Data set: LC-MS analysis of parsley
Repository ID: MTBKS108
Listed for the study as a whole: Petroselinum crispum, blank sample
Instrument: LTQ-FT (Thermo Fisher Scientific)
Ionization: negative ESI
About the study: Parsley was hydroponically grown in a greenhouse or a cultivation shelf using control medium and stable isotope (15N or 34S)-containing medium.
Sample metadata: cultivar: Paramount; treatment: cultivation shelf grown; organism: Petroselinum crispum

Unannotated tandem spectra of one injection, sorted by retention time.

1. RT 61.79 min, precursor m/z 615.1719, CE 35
<mz>187.038 199.085 253.070 293.223 307.152 313.224 325.248 349.291 389.308 425.220 427.234 451.221 463.364 466.103 469.288 471.257 509.232 513.311 517.336 525.465 526.336 542.402 552.375 553.409 555.055 570.573 571.461 597.345</mz>
<h>7 3 4 4 13 6 6 10 12 13 37 17 4 3 79 100 11 32 4 4 3 5 4 30 5 12 16 52</h>

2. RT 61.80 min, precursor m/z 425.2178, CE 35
<mz>163.024 164.204 178.150 205.195 206.135 207.187 220.152 221.234 247.033 263.075 280.690 305.215 323.077 365.267 368.284 379.176 381.352 383.204 393.081 407.317</mz>
<h>1 1 5 3 45 1 38 100 3 3 2 2 1 5 53 5 2 7 2 2</h>

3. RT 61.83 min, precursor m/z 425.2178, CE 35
<mz>178.076 205.068 206.129 220.143 221.213 247.109 263.042 308.298 365.372 368.252 379.156 381.295 383.064 397.293 407.393</mz>
<h>4 2 37 40 100 2 2 1 5 56 2 2 4 1 2</h>

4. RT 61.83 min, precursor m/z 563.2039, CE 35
<mz>269.116 270.157 311.126 327.217 339.200 371.232 413.288 431.236 443.183 517.337 545.464</mz>
<h>80 1 4 1 100 6 1 15 4 1 2</h>

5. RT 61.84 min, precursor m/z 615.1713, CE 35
<mz>175.018 235.169 305.106 307.202 311.172 313.286 325.161 349.277 367.339 427.328 451.152 469.184 471.218 493.562 501.718 509.324 513.346 525.378 552.763 553.394 554.663 555.364 569.131 570.534 571.384 579.478 596.706 597.392</mz>
<h>6 7 7 20 5 8 6 23 5 38 32 100 71 8 6 19 18 20 8 27 10 5 6 19 23 5 22 65</h>

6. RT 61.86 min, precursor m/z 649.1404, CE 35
<mz>329.318 343.013 435.145 472.896 517.394 546.265 549.490 569.378 585.326 586.653 588.410 603.249 605.220 606.048 607.187 612.269 617.452 621.182 626.478 630.392 631.288</mz>
<h>1 1 1 2 1 2 1 2 1 1 3 3 100 1 2 2 1 3 3 6 7</h>

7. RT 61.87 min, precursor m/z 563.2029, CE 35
<mz>269.088 311.122 339.231 371.098 431.220 443.181 545.432</mz>
<h>77 5 100 2 12 4 1</h>

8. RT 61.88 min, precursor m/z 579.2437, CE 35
<mz>187.960 280.838 305.811 306.967 385.354 409.181 419.455 425.193 449.311 452.130 462.222 468.356 483.425 484.307 493.433 504.273 506.403 517.079 518.631 520.418 533.347 534.283 536.330 538.284 548.192 562.448 563.495 566.635</mz>
<h>5 2 3 2 2 3 5 5 2 2 3 7 4 2 12 2 3 2 6 4 6 100 9 3 4 7 3 3</h>

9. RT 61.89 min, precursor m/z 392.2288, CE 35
<mz>136.971 259.130 291.261 299.097 320.728 329.361 333.905 346.143 347.820 348.821 356.039 359.918 364.171 371.342 372.121 373.980 375.212 376.323 377.092 378.198</mz>
<h>12 2 3 3 4 39 2 100 10 13 7 3 4 6 1 20 28 2 3 6</h>

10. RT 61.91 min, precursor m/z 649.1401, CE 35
<mz>327.226 367.183 417.417 456.334 501.204 515.354 525.669 553.337 562.853 582.312 589.315 599.341 600.324 603.440 605.265 606.234 611.282 615.873 617.203 626.785 630.358 631.257 632.093</mz>
<h>1 1 2 1 2 1 2 1 2 2 3 2 3 1 100 1 2 3 2 2 2 5 2</h>

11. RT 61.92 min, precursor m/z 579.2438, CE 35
<mz>179.012 214.207 307.123 332.126 364.055 446.684 448.343 450.248 471.726 488.259 519.505 533.610 534.354 536.290 537.115 544.074 549.737 550.983 551.776 562.003 562.790 563.569</mz>
<h>1 1 3 2 1 4 1 2 1 2 2 6 100 16 7 5 3 3 6 6 7 4</h>

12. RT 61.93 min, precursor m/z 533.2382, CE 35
<mz>191.014 220.842 247.157 250.092 251.291 275.108 329.274 375.163 401.258 431.164 435.424 443.480 445.429 446.952 453.461 473.226 476.558 487.154 489.435 491.387 493.060 497.135 498.085 500.794 504.369 506.037 515.621 518.318</mz>
<h>75 20 12 21 77 19 15 16 100 12 18 22 65 18 32 54 13 45 64 23 35 37 19 17 12 14 49 14</h>

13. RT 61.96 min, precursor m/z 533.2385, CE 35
<mz>190.970 221.178 233.110 247.125 251.277 293.215 335.214 339.321 349.363 371.116 400.696 401.345 443.265 447.170 458.516 459.285 473.316 477.447 487.109 489.415 491.333 497.231 501.433 507.021 513.380 514.381 515.160 515.858</mz>
<h>26 9 19 8 37 15 15 19 12 7 16 100 31 12 9 6 10 10 48 19 39 62 9 7 11 12 17 22</h>

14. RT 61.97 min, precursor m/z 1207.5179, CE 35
<mz>535.373 557.064 717.352 846.211 1073.774 1107.200 1126.965 1141.367 1145.153 1162.581 1187.290</mz>
<h>86 100 74 34 67 53 39 88 26 49 55</h>

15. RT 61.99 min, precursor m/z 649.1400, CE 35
<mz>203.972 261.138 279.343 294.092 376.341 386.863 405.294 439.471 493.858 495.022 520.309 526.214 529.441 549.389 587.331 590.545 603.857 605.497 606.254 612.212 613.364 614.164 616.717 622.714 627.289 628.334 631.517 632.244</mz>
<h>2 2 2 3 2 2 5 2 3 2 5 6 4 4 15 5 5 61 100 2 5 2 3 2 3 6 8 14</h>

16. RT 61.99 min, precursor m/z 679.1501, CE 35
<mz>301.094 565.136 583.576 604.311 633.376 635.293 643.750 646.172 647.246 660.364 661.337</mz>
<h>1 1 3 1 3 100 1 4 1 3 1</h>

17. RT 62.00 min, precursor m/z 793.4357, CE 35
<mz>283.153 367.235 569.685 570.575 572.462 587.640 588.503 613.464 614.555 631.490 632.489 673.381 674.484 706.451 750.279 758.550 762.349 772.047 776.621</mz>
<h>1 1 11 7 2 2 3 12 8 92 100 1 3 2 18 1 1 4 2</h>

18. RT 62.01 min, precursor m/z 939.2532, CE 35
<mz>523.059 605.215 605.872 694.469 717.534 747.191 759.672 794.975 815.804 852.672 853.398 857.124 867.149 872.282 876.082 893.135 895.289 909.057 921.222 921.959 937.119</mz>
<h>3 3 2 1 3 23 2 1 2 2 4 1 2 1 2 2 100 3 1 1 1</h>

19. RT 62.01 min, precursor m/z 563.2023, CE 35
<mz>269.130 270.134 284.025 294.138 312.265 339.188 340.240 371.270 372.362 374.302 414.204 431.141 432.312 443.144 444.241 467.832 518.224 519.138 520.155 521.353 532.323 546.162</mz>
<h>18 25 1 2 3 65 100 1 4 1 1 1 4 1 4 1 2 1 2 2 1 3</h>

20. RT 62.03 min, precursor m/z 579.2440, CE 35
<mz>253.180 285.124 295.110 331.079 339.238 391.652 423.388 447.506 467.549 474.310 505.340 518.392 519.147 533.316 534.247 535.259 542.970 560.255 561.425</mz>
<h>1 3 1 2 2 1 1 3 1 2 3 3 1 100 2 19 3 3 5</h>

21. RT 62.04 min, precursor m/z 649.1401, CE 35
<mz>226.034 299.141 375.330 402.413 406.139 428.243 444.318 449.178 454.349 474.510 489.069 505.020 529.470 537.233 546.619 562.769 565.399 576.030 587.599 604.117 605.401 606.421 614.372 617.414 618.748 627.377 628.392 631.346</mz>
<h>2 2 2 1 3 2 2 1 3 2 2 5 2 1 2 2 1 1 4 4 100 57 1 2 3 2 1 4</h>

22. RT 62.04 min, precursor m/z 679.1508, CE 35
<mz>270.941 475.144 491.030 515.159 549.611 555.151 575.174 587.282 591.130 593.106 596.430 607.152 620.341 630.402 633.173 635.272 635.874 643.370 646.289 647.423 661.274</mz>
<h>2 1 2 1 1 1 3 1 1 2 1 2 2 1 2 100 2 2 2 1 4</h>

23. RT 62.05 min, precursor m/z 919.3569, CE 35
<mz>299.120 301.372 563.371 566.271 587.149 606.240 617.294 643.397 667.259 681.471 718.113 725.034 737.041 788.492 828.800 843.681 844.455 848.188 856.246 859.964 875.477 877.569 882.826 900.078 900.992</mz>
<h>3 18 76 25 20 3 16 4 5 30 5 7 5 4 4 20 24 27 11 6 100 9 12 6 7</h>

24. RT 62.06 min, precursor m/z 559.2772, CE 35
<mz>250.841 350.399 386.245 392.754 395.431 399.434 502.951 513.252 514.745 515.352 520.503 529.391 541.206 542.018 545.410</mz>
<h>4 3 8 2 2 2 3 44 16 100 4 6 9 11 2</h>

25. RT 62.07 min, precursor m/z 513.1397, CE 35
<mz>145.011 163.025 349.253 352.331 367.116 368.836 369.439 401.968 408.982 417.171 425.083 439.451 450.244 453.212 467.367 469.200 469.855 477.230 493.010 494.920</mz>
<h>2 35 100 1 1 2 1 2 2 1 2 1 1 1 1 47 1 1 2 7</h>

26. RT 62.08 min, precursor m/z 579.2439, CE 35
<mz>253.063 283.944 285.126 373.309 379.399 401.231 403.314 424.210 435.260 441.177 461.039 495.250 499.674 507.105 515.300 516.601 518.170 519.000 533.298 534.772 535.419 551.086 561.389 562.667 564.526</mz>
<h>4 1 6 3 2 3 1 4 2 10 2 2 2 1 2 5 2 4 100 5 7 3 4 1 2</h>

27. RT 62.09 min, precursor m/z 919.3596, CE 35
<mz>313.239 503.316 551.167 563.409 569.425 574.923 587.364 595.420 605.360 617.557 628.520 630.927 633.467 635.208 642.241 689.205 723.235 738.630 743.303 757.367 764.921 801.022 875.373 881.980 883.379</mz>
<h>2 3 5 36 7 8 20 3 2 8 3 4 4 4 2 2 2 4 7 7 4 4 100 2 10</h>

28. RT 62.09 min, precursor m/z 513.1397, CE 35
<mz>144.977 163.017 164.024 188.171 250.859 279.190 280.252 285.745 295.124 307.161 326.122 330.199 343.229 349.045 350.225 353.073 419.385 437.999 468.716 469.339 470.148 471.402 475.148 478.101 491.724 494.096 495.386 496.185</mz>
<h>7 75 14 10 12 6 18 8 6 6 10 10 5 30 100 3 4 5 4 4 61 6 3 13 25 8 44 20</h>

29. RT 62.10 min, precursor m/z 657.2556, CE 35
<mz>301.266 355.049 446.265 459.335 469.385 495.243 503.299 511.139 513.165 534.211 535.281 537.425 553.348 563.286 566.779 579.269 581.411 585.556 595.213 597.480 607.302 611.163 613.206 625.402 629.061 634.587 635.261 639.297</mz>
<h>2 1 1 1 1 1 1 4 4 5 2 6 8 1 1 1 34 1 1 4 8 3 4 100 1 2 1 4</h>

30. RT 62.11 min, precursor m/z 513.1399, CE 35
<mz>161.071 162.945 200.934 213.061 217.151 245.195 289.239 305.292 311.031 329.290 349.084 373.156 381.377 408.955 426.473 450.944 452.927 467.358 469.299 470.749 477.015 478.311 484.070 495.240</mz>
<h>1 54 3 1 1 1 1 3 2 3 100 2 3 1 2 6 5 4 53 2 2 2 2 8</h>

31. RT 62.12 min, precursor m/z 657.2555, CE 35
<mz>257.037 281.353 416.418 502.301 503.225 511.265 513.216 534.316 535.161 537.377 553.347 563.447 579.396 581.394 585.382 597.330 607.363 611.168 613.350 625.309 639.282</mz>
<h>1 1 1 1 2 3 2 4 1 6 5 1 3 42 2 3 9 2 5 100 4</h>

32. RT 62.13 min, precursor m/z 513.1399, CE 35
<mz>163.110 164.046 209.116 219.157 226.288 269.005 289.856 291.343 328.376 349.235 350.305 363.380 368.030 382.232 418.070 427.968 440.153 451.091 453.309 460.126 463.392 467.695 468.491 470.189 478.653 488.544 496.307 504.511</mz>
<h>43 22 9 17 11 17 8 8 5 100 59 11 6 22 7 11 6 6 6 5 4 11 11 80 15 9 8 12</h>

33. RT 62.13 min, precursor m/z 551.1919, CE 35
<mz>177.054 178.045 179.158 193.078 201.191 204.956 207.239 219.895 243.252 284.132 306.994 326.880 346.930 349.183 353.340 371.147 379.349 453.177 461.209 488.219 491.418 505.925 509.175 519.282 530.419 535.507 536.413 548.951</mz>
<h>2 4 2 100 3 1 2 1 2 1 1 2 4 4 5 17 3 3 1 2 3 3 1 1 1 1 4 2</h>

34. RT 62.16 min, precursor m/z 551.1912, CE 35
<mz>161.065 174.909 193.100 200.909 205.179 297.186 327.180 349.327 353.087 371.256 455.165 465.271 475.238 479.857 500.912 504.739 506.042 507.375 516.168 519.399 521.452 532.854</mz>
<h>1 2 100 1 4 1 1 3 2 12 2 1 4 1 2 1 2 3 2 3 2 4</h>

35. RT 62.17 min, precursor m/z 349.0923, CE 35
<mz>144.976 163.077 187.118 201.008 220.244 263.191 293.990 298.895 303.145 310.819 313.134 313.787 330.344 331.240 332.105</mz>
<h>11 4 2 100 1 1 1 2 9 1 6 2 5 10 3</h>

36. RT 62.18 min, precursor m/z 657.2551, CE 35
<mz>283.069 351.330 367.126 387.412 492.067 536.202 538.367 539.395 543.031 554.307 557.414 565.074 569.311 581.441 582.282 583.346 587.144 597.257 608.450 609.336 612.784 614.809 615.422 625.463 626.423 627.353 631.307 641.239</mz>
<h>4 2 3 2 8 28 2 7 2 3 2 6 3 3 12 22 4 7 4 8 2 3 100 2 46 55 7 14</h>

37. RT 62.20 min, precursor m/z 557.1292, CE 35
<mz>349.094 471.198 513.192 539.137</mz>
<h>2 5 100 3</h>

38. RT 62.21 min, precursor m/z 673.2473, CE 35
<mz>429.492 505.901 518.269 519.293 522.163 538.551 550.266 585.577 597.143 605.338 611.325 613.373 623.219 627.220 628.933 629.594 641.303 650.785 655.165 655.970</mz>
<h>1 1 8 1 2 2 100 1 3 1 2 2 2 1 9 3 38 11 26 1</h>

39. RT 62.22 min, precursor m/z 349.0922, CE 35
<mz>119.068 131.149 145.111 162.982 187.009 201.004 209.066 213.115 245.898 255.252 257.063 288.289 291.036 298.814 301.120 302.910 305.148 312.246 313.149 314.138 330.377 331.292 331.986 334.026</mz>
<h>6 2 9 3 2 100 3 3 2 2 2 2 2 3 2 3 8 3 3 1 14 17 3 2</h>

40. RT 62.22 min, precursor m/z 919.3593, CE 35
<mz>277.161 299.310 431.164 431.974 434.388 444.073 459.385 521.324 563.201 564.316 588.516 636.646 666.323 669.089 677.541 705.032 714.057 775.255 776.428 830.135 846.466 858.113 868.764 871.240 875.247 876.345 897.890 902.082</mz>
<h>15 6 13 10 7 6 24 11 21 21 13 11 38 8 9 27 9 13 43 7 20 15 22 24 20 100 4 42</h>

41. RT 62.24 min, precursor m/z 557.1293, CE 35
<mz>349.249 471.212 513.195 538.846</mz>
<h>1 2 100 1</h>

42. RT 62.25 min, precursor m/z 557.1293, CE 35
<mz>163.111 309.095 350.342 352.728 470.115 472.360 482.267 496.245 512.490 513.378 514.330 516.662 522.323 535.580 539.353 540.316</mz>
<h>1 1 2 2 2 6 3 1 6 26 100 1 2 4 1 3</h>

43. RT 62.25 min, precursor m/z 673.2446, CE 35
<mz>518.282 522.355 537.286 538.481 550.207 577.400 597.320 609.217 623.288 627.206 628.846 629.584 637.296 641.430 650.665 655.247</mz>
<h>5 3 1 2 100 1 5 2 6 1 5 1 1 21 6 22</h>

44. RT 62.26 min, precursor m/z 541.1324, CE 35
<mz>174.799 205.183 288.349 297.355 335.092 347.015 365.114 381.126 412.847 428.353 437.505 445.274 454.954 458.366 478.126 479.423 481.668 494.495 495.486 497.272 499.482 504.271 505.575 523.111</mz>
<h>1 3 5 9 2 5 3 1 5 5 3 1 4 5 2 5 4 5 16 100 14 4 4 15</h>

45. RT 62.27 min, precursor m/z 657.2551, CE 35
<mz>478.407 496.360 504.312 510.085 528.147 534.166 535.217 536.116 537.226 538.452 553.438 554.468 558.424 580.884 581.727 582.357 584.322 586.355 595.435 598.290 608.313 612.130 614.523 625.414 626.311 630.293 639.992 640.615</mz>
<h>1 3 5 2 2 2 9 1 3 12 2 8 2 5 15 25 2 3 2 5 7 3 2 25 100 2 4 2</h>

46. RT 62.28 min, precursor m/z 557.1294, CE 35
<mz>243.212 333.268 350.336 353.258 469.928 472.344 474.184 512.116 513.676 514.284 536.246 539.350</mz>
<h>1 1 2 1 2 3 2 1 10 100 2 1</h>

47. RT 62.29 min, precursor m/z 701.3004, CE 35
<mz>521.199 557.361 599.373 617.095 639.266 640.410 641.331 657.686 682.525 683.334</mz>
<h>1 100 52 2 12 2 1 2 2 3</h>

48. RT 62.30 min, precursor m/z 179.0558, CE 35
<mz>86.997 88.984 92.929 99.125 100.946 106.993 110.939 116.893 118.962 124.863 134.855 140.036 143.014 147.026 151.057 158.971 161.018 164.030</mz>
<h>2 20 2 2 3 9 2 10 10 5 13 1 22 3 3 9 100 44</h>

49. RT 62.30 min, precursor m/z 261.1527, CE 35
<mz>217.140 243.165 245.199</mz>
<h>2 100 2</h>

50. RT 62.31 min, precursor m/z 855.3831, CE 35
<mz>269.129 272.311 279.164 306.145 525.500 545.451 563.192 569.115 605.463 611.216 615.602 658.257 660.487 663.041 718.404 723.329 731.370 768.325 771.261 793.210 795.518 809.061 811.369 813.195 823.555 833.124 836.909 838.833</mz>
<h>49 27 12 19 24 36 27 18 12 23 15 18 71 17 17 13 26 67 20 12 35 89 49 75 16 55 69 100</h>

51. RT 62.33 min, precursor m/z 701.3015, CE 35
<mz>557.306 557.953 583.217 599.306 619.338 639.395 641.137 679.073 683.180</mz>
<h>100 1 1 46 1 10 1 2 1</h>
